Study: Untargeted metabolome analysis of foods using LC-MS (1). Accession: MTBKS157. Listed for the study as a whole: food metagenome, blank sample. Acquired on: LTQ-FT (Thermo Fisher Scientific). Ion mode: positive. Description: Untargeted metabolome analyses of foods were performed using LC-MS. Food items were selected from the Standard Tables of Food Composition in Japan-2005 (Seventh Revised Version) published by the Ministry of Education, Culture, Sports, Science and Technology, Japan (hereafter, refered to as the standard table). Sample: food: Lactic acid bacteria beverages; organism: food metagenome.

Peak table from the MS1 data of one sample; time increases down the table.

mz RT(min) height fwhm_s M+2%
1122.352 73.23 2.7e4 27 -
677.021 73.23 2.7e4 31 -
1125.868 73.23 2.4e4 25 -
671.958 73.23 2.1e4 27 -
1353.993 73.23 2.0e4 27 -
1343.868 73.23 2.0e4 29 -
520.337 73.23 1.8e4 25 -
394.571 73.23 1.5e4 20 -
450.504 73.23 1.5e4 27 -
690.502 73.26 5.0e4 11 -
613.782 73.26 4.9e4 14 -
789.141 73.26 3.4e4 11 -
552.407 73.26 3.0e4 11 -
424.931 73.26 2.4e4 16 -
394.580 73.26 2.2e4 11 -
394.577 73.29 2.3e4 11 -
552.398 73.32 2.4e4 11 -
424.924 73.32 1.8e4 15 -
552.419 73.38 1.5e4 18 -
690.519 73.53 1.7e4 17 -
613.795 73.53 1.6e4 13 -
403.138 75.60 5.5e4 23 -
253.086 75.82 2.3e4 9 -
253.086 76.08 2.2e4 21 -
253.086 76.49 2.0e4 15 -
343.117 76.58 1.7e4 19 -
253.086 76.58 1.7e4 9 -
788.479 77.13 1.5e4 23 11
744.452 77.36 1.9e4 22 11
700.426 77.56 2.0e4 23 10
656.400 77.81 1.8e4 23 10
364.269 77.95 1.5e4 406 -
343.266 79.39 1.8e4 206 -
373.128 79.74 3.3e4 25 -
535.838 82.35 1.7e4 9 -
341.250 82.41 1.8e4 48 -
535.838 82.47 2.2e4 7 -
341.250 83.23 2.7e4 86 -
376.287 83.23 1.9e4 67 16
341.250 84.50 1.6e4 50 7
341.250 85.31 1.5e4 100 -
279.232 85.85 2.0e4 24 3
892.541 89.10 1.9e4 45 19
848.515 89.38 3.7e4 42 14
804.489 89.69 5.2e4 34 13
760.462 89.99 4.0e4 40 -
535.838 90.05 1.7e4 8 -
716.436 90.31 3.9e4 38 9
281.247 90.62 4.1e4 23 -
672.410 90.62 2.8e4 42 11
628.384 91.01 1.8e4 43 -
327.271 94.76 2.6e4 259 -
997.609 96.40 1.7e4 39 9
996.605 96.52 2.9e4 37 -
952.579 96.78 4.5e4 34 16
908.552 96.97 4.9e4 37 19
327.271 97.24 5.6e4 124 3
864.526 97.32 4.9e4 35 -
820.500 97.58 4.9e4 36 -
559.281 97.69 1.6e4 21 -
520.269 97.73 6.4e4 21 4
506.254 97.73 4.0e4 21 4
489.227 97.73 3.1e4 21 6
573.296 97.73 3.0e4 21 4
776.473 97.85 3.4e4 32 11
732.447 98.08 2.4e4 35 11
426.288 100.19 1.9e4 592 -
440.268 100.29 1.6e4 108 -
570.458 100.32 1.8e4 30 -
526.432 100.48 2.1e4 27 -
637.306 101.05 7.0e4 11 7
707.359 101.05 2.5e4 11 -
967.604 101.05 1.5e4 11 -
668.348 101.05 1.4e4 13 -
336.326 101.73 3.1e4 17 -
280.264 101.86 2.4e4 17 -
592.549 101.89 1.7e4 17 -
639.557 102.17 3.9e4 70 -
951.845 102.21 1.5e4 112 -
666.604 102.58 2.5e4 143 -
643.588 102.58 2.2e4 136 -
653.573 102.86 1.5e4 163 -
377.229 102.89 1.9e4 15 -
610.185 102.92 2.0e4 65 -
256.264 104.60 3.5e4 16 -
568.549 104.60 2.2e4 20 9
628.195 104.93 2.1e4 15 -
325.937 105.11 4.9e4 6 -
535.838 105.14 6.3e4 8 -
690.513 105.14 4.1e4 11 -
576.098 105.14 3.9e4 7 -
789.153 105.14 2.8e4 13 -
613.805 105.14 2.3e4 23 -
552.417 105.14 2.2e4 13 -
394.593 105.14 1.9e4 17 -
424.946 105.14 1.8e4 11 -
182.984 105.14 1.6e4 5 -
394.585 105.14 1.6e4 11 -
424.938 105.14 1.5e4 22 -
224.012 105.17 5.3e4 5 -
414.045 105.17 4.5e4 7 -
562.950 105.17 4.4e4 12 -
964.821 105.17 4.2e4 12 -
962.239 105.17 4.0e4 12 -
843.092 105.17 3.9e4 12 -
517.715 105.17 3.9e4 12 -
494.811 105.17 3.8e4 11 -
614.738 105.17 3.7e4 15 -
561.193 105.17 3.7e4 12 -
613.810 105.17 3.3e4 9 -
563.833 105.17 3.1e4 12 -
750.201 105.17 3.1e4 15 -
959.671 105.17 3.0e4 14 -
182.984 105.17 3.0e4 7 -
673.217 105.17 2.9e4 12 -
612.643 105.17 2.8e4 12 -
748.639 105.17 2.8e4 10 -
967.417 105.17 2.8e4 12 -
1124.107 105.17 2.7e4 10 -
1120.603 105.17 2.6e4 12 -
275.008 105.17 2.6e4 7 -
303.883 105.17 2.5e4 12 -
560.318 105.17 2.5e4 12 -
1127.632 105.17 2.4e4 10 -
677.020 105.17 2.3e4 17 -
1122.352 105.17 2.3e4 10 -
675.747 105.17 2.1e4 17 -
483.071 105.17 2.0e4 15 -
519.210 105.17 1.9e4 14 -
562.070 105.17 1.9e4 12 -
552.426 105.17 1.9e4 16 -
615.791 105.17 1.8e4 10 -
1125.867 105.17 1.8e4 12 -
370.835 105.17 1.6e4 5 -
846.068 105.17 1.6e4 12 -
671.959 105.17 1.6e4 10 -
674.480 105.17 1.6e4 12 -
520.337 105.17 1.6e4 10 -
480.489 105.17 1.6e4 10 -
520.462 105.17 1.5e4 12 -
1343.870 105.17 1.5e4 10 -
751.769 105.17 1.4e4 15 -
690.532 105.19 3.6e4 12 -
747.084 105.19 3.1e4 10 -
789.175 105.19 2.5e4 10 -
552.437 105.19 2.4e4 20 -
841.120 105.19 2.1e4 10 -
1381.015 105.19 2.0e4 14 -
224.011 105.19 1.9e4 10 -
520.713 105.19 1.8e4 12 -
424.949 105.19 1.7e4 10 -
560.755 105.19 1.6e4 14 -
690.545 105.28 2.1e4 10 -
613.819 105.28 2.0e4 15 -
789.190 105.31 1.5e4 28 -
